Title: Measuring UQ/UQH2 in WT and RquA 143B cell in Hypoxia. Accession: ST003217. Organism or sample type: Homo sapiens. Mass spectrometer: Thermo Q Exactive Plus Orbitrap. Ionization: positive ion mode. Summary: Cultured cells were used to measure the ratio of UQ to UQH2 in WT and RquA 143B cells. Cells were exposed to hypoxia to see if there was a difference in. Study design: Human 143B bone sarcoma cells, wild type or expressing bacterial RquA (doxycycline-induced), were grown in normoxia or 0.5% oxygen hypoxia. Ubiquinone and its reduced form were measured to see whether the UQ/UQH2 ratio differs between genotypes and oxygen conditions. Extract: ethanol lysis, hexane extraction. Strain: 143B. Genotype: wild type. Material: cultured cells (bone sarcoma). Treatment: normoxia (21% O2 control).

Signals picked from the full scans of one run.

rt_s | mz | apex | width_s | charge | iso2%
172 | 709.547 | 3.7e5 | 64 | - | -
176 | 663.449 | 2.7e5 | 1 | - | -
184 | 689.558 | 2.3e5 | 25 | - | -
186 | 755.545 | 5.0e5 | 71 | - | -
188 | 754.544 | 1.2e6 | 84 | - | -
194 | 732.554 | 2.3e7 | 80 | 1 | -
195 | 779.575 | 6.0e5 | 82 | - | -
207 | 732.457 | 3.1e5 | 2 | - | -
207 | 760.471 | 3.0e5 | 2 | - | -
207 | 760.360 | 1.8e5 | 2 | 1 | -
214 | 732.454 | 2.9e5 | 3 | - | -
215 | 821.619 | 1.9e5 | 2 | 1 | -
216 | 760.470 | 2.9e5 | 3 | - | -
219 | 701.409 | 3.0e5 | 1 | - | -
221 | 760.469 | 2.8e5 | 2 | - | -
224 | 760.469 | 2.8e5 | 1 | 1 | -
224 | 732.449 | 2.4e5 | 1 | - | -
226 | 700.573 | 9.3e5 | 7 | 1 | -
226 | 682.563 | 3.7e5 | 7 | - | -
227 | 725.555 | 3.1e5 | 19 | 1 | 17
228 | 781.558 | 4.0e5 | 42 | - | -
229 | 780.559 | 8.8e5 | 45 | - | -
231 | 703.575 | 8.5e6 | 27 | - | -
232 | 760.360 | 2.2e5 | 2 | - | -
232 | 704.578 | 3.9e6 | 27 | - | -
233 | 758.458 | 2.4e5 | 4 | - | -
233 | 811.614 | 2.9e5 | 7 | - | -
234 | 761.479 | 1.9e5 | 3 | - | -
234 | 732.453 | 2.7e5 | 3 | - | -
235 | 760.469 | 3.8e5 | 3 | - | -
236 | 813.685 | 3.2e6 | 65 | 1 | -
237 | 771.589 | 8.7e5 | 72 | - | -
237 | 791.577 | 1.9e5 | 68 | - | -
237 | 759.572 | 9.6e6 | 27 | - | -
237 | 790.575 | 3.1e5 | 70 | - | -
237 | 786.600 | 2.0e7 | 157 | 1 | 13
237 | 758.569 | 2.0e7 | 27 | - | -
237 | 815.693 | 5.1e5 | 26 | - | -
237 | 808.583 | 4.2e6 | 68 | 1 | -
237 | 778.573 | 1.2e6 | 84 | - | -
237 | 760.872 | 2.0e5 | 13 | - | -
238 | 789.608 | 5.6e5 | 27 | - | -
238 | 738.506 | 5.2e5 | 10 | - | -
239 | 770.586 | 1.7e6 | 74 | - | -
239 | 742.574 | 3.4e5 | 19 | - | -
239 | 705.582 | 1.2e6 | 31 | - | -
239 | 731.582 | 1.9e5 | 27 | - | -
239 | 691.546 | 5.5e5 | 16 | - | -
240 | 837.621 | 4.7e5 | 19 | - | -
240 | 690.544 | 1.2e6 | 16 | - | -
240 | 811.654 | 4.5e5 | 11 | - | -
240 | 774.602 | 3.5e5 | 14 | - | -
240 | 749.590 | 2.3e5 | 19 | - | -
240 | 766.573 | 9.3e5 | 20 | 1 | -
240 | 743.577 | 1.9e5 | 16 | - | -
240 | 720.557 | 1.4e6 | 16 | - | -
241 | 794.604 | 1.2e6 | 19 | - | -
241 | 721.558 | 5.9e5 | 16 | - | -
242 | 784.584 | 3.9e6 | 13 | 1 | -
242 | 796.587 | 2.7e6 | 11 | 1 | -
242 | 834.599 | 1.8e6 | 15 | 1 | -
242 | 836.616 | 9.9e5 | 20 | - | -
242 | 716.559 | 9.2e5 | 14 | 1 | -
242 | 820.616 | 9.1e5 | 17 | 1 | 27
242 | 812.616 | 8.1e5 | 18 | - | -
242 | 818.604 | 3.9e5 | 14 | - | -
242 | 804.588 | 3.7e5 | 11 | 1 | -
242 | 792.588 | 2.2e6 | 14 | 1 | -
242 | 798.596 | 4.7e5 | 12 | - | -
242 | 862.634 | 2.3e5 | 19 | - | -
243 | 748.585 | 6.3e5 | 19 | - | -
243 | 819.605 | 2.1e5 | 14 | - | -
244 | 739.510 | 2.4e5 | 10 | - | -
244 | 628.195 | 6.3e5 | 1 | 1 | 42
245 | 747.574 | 1.2e6 | 11 | - | -
245 | 746.571 | 2.4e6 | 11 | - | -
246 | 614.622 | 6.0e5 | 25 | 1 | 16
246 | 613.613 | 4.8e5 | 25 | - | -
246 | 610.592 | 2.6e5 | 25 | 1 | -
246 | 648.388 | 2.2e5 | 1 | 1 | 11
249 | 962.655 | 2.0e5 | 1 | 1 | 20
249 | 870.541 | 1.9e5 | 1 | 1 | 24
250 | 764.513 | 2.1e5 | 7 | - | -
250 | 798.590 | 3.5e5 | 2 | 1 | 18
250 | 604.607 | 2.0e5 | 8 | - | -
250 | 803.542 | 4.3e5 | 1 | - | -
251 | 664.452 | 1.9e5 | 17 | - | -
253 | 660.423 | 3.6e5 | 2 | - | -
253 | 632.395 | 1.9e6 | 1 | 1 | 12
253 | 615.368 | 1.8e6 | 1 | 1 | 11
253 | 941.613 | 2.5e5 | 2 | - | -
253 | 934.641 | 5.1e6 | 1 | 1 | 23
253 | 702.214 | 1.4e6 | 1 | 1 | 55
253 | 939.595 | 5.1e5 | 1 | 1 | -
253 | 663.452 | 3.9e5 | 17 | - | -
253 | 955.569 | 2.8e5 | 1 | 1 | -
253 | 690.543 | 4.7e5 | 2 | 1 | -
253 | 607.391 | 3.9e5 | 1 | 1 | 10
254 | 674.515 | 6.5e5 | 1 | 1 | 14
254 | 725.518 | 5.1e5 | 2 | 1 | -
254 | 720.560 | 4.9e5 | 2 | - | -
255 | 901.622 | 2.1e5 | 3 | 1 | 22
255 | 632.488 | 1.8e5 | 8 | - | -
255 | 751.534 | 1.3e6 | 2 | - | -
255 | 767.496 | 2.3e5 | 1 | - | -
256 | 752.537 | 6.2e5 | 2 | - | -
256 | 777.548 | 1.4e6 | 1 | 1 | 15
256 | 811.569 | 9.7e5 | 1 | 1 | -
256 | 772.595 | 8.0e5 | 1 | 1 | 29
256 | 806.612 | 7.8e5 | 1 | 1 | -
256 | 962.635 | 4.3e5 | 2 | 1 | 22
256 | 770.610 | 3.9e5 | 2 | 1 | -
256 | 820.622 | 3.6e5 | 2 | 1 | 31
256 | 627.534 | 1.9e5 | 1 | - | -
257 | 607.491 | 7.8e5 | 1 | 1 | 10
257 | 602.531 | 4.2e5 | 1 | 1 | -
257 | 768.590 | 2.5e5 | 2 | - | -
257 | 633.505 | 3.3e5 | 4 | 1 | -
257 | 786.482 | 2.9e5 | 1 | 1 | 23
257 | 803.563 | 2.4e5 | 1 | - | -
257 | 628.540 | 2.2e5 | 1 | - | -
257 | 711.539 | 1.0e6 | 2 | 1 | 11
258 | 665.433 | 3.0e5 | 2 | 1 | 13
258 | 990.667 | 2.5e5 | 2 | 1 | 23
258 | 682.453 | 2.1e5 | 1 | 1 | 9
258 | 661.509 | 1.8e5 | 7 | - | -
258 | 813.576 | 2.5e5 | 2 | 1 | -
258 | 619.413 | 3.9e5 | 1 | 1 | 9
258 | 647.421 | 2.1e5 | 2 | 1 | -
259 | 737.554 | 1.5e6 | 2 | 1 | 13
259 | 830.655 | 4.7e5 | 2 | 1 | 16
259 | 695.443 | 2.4e5 | 1 | - | -
259 | 808.590 | 4.6e5 | 1 | 1 | -
259 | 763.573 | 3.7e5 | 2 | - | -
260 | 696.473 | 6.7e5 | 2 | 1 | 12
260 | 776.232 | 8.5e5 | 1 | 1 | 65
260 | 679.449 | 1.4e6 | 1 | 1 | 13
261 | 753.548 | 9.2e5 | 2 | 1 | -
261 | 748.585 | 5.8e5 | 2 | 1 | 11
261 | 769.518 | 2.0e5 | 2 | 1 | 20
261 | 774.609 | 1.2e6 | 2 | 1 | 16
261 | 779.564 | 2.7e6 | 2 | 1 | -
261 | 795.533 | 4.9e5 | 2 | 1 | 22
262 | 800.630 | 1.9e5 | 2 | 1 | -
262 | 805.578 | 5.3e5 | 2 | 1 | 26
262 | 615.632 | 1.9e5 | 8 | - | -
262 | 751.569 | 2.1e5 | 2 | 1 | -
262 | 815.598 | 2.1e5 | 2 | 1 | 23
265 | 647.422 | 2.6e5 | 2 | 1 | -
266 | 765.585 | 1.2e7 | 1 | 1 | 15
266 | 739.570 | 1.2e7 | 2 | 1 | 12
266 | 790.559 | 1.9e5 | 1 | - | -
266 | 848.639 | 1.4e6 | 3 | 1 | -
266 | 755.557 | 1.2e6 | 5 | 1 | 24
266 | 791.597 | 1.0e6 | 1 | - | -
266 | 793.576 | 6.6e5 | 2 | - | -
266 | 633.507 | 2.2e5 | 2 | - | -
266 | 832.664 | 1.8e7 | 4 | 1 | -
266 | 693.557 | 4.0e5 | 6 | - | -
266 | 660.528 | 3.7e5 | 1 | 1 | -
266 | 664.562 | 2.8e5 | 1 | 1 | -
266 | 784.567 | 3.5e6 | 1 | - | -
266 | 794.580 | 8.3e5 | 1 | - | -
267 | 835.610 | 8.7e5 | 1 | - | -
267 | 794.599 | 8.0e5 | 2 | - | -
267 | 818.601 | 7.5e5 | 5 | 1 | -
267 | 721.559 | 5.5e5 | 5 | - | -
267 | 642.586 | 4.8e5 | 2 | 1 | 22
267 | 624.566 | 3.7e5 | 2 | 1 | -
267 | 806.652 | 5.1e6 | 3 | - | -
267 | 822.622 | 6.0e5 | 5 | - | -
267 | 600.432 | 1.0e6 | 1 | 1 | 5
267 | 625.444 | 7.5e5 | 1 | 1 | 12
267 | 858.685 | 7.2e5 | 3 | 1 | -
267 | 843.629 | 6.0e5 | 2 | 1 | 22
267 | 817.613 | 5.7e5 | 2 | - | -
267 | 615.402 | 2.1e5 | 2 | 1 | -
267 | 705.599 | 1.9e5 | 1 | - | -
267 | 810.687 | 9.0e6 | 4 | - | -
267 | 784.684 | 2.0e6 | 1 | 1 | -
267 | 622.615 | 3.3e5 | 2 | 1 | -
267 | 723.556 | 3.2e5 | 2 | 1 | -
267 | 793.564 | 2.7e5 | 1 | - | -
267 | 766.664 | 1.1e6 | 2 | 1 | -
267 | 649.634 | 4.1e5 | 3 | - | -
268 | 792.693 | 3.9e6 | 1 | 1 | 12
268 | 630.619 | 2.4e6 | 3 | 1 | 26
268 | 604.605 | 8.2e5 | 2 | - | -
268 | 823.577 | 5.3e5 | 2 | - | -
268 | 996.732 | 4.7e5 | 4 | 1 | -
268 | 728.549 | 3.8e5 | 2 | - | -
268 | 704.572 | 3.7e5 | 5 | - | -
268 | 824.565 | 3.6e5 | 1 | 1 | -
268 | 975.752 | 3.2e5 | 4 | - | -
268 | 811.688 | 5.1e6 | 4 | - | -
268 | 782.574 | 4.3e6 | 4 | 1 | -
268 | 796.589 | 1.8e6 | 4 | - | -
268 | 798.552 | 4.9e5 | 3 | 1 | 20
268 | 956.732 | 1.8e5 | 4 | 1 | -
268 | 648.630 | 8.3e5 | 4 | - | -
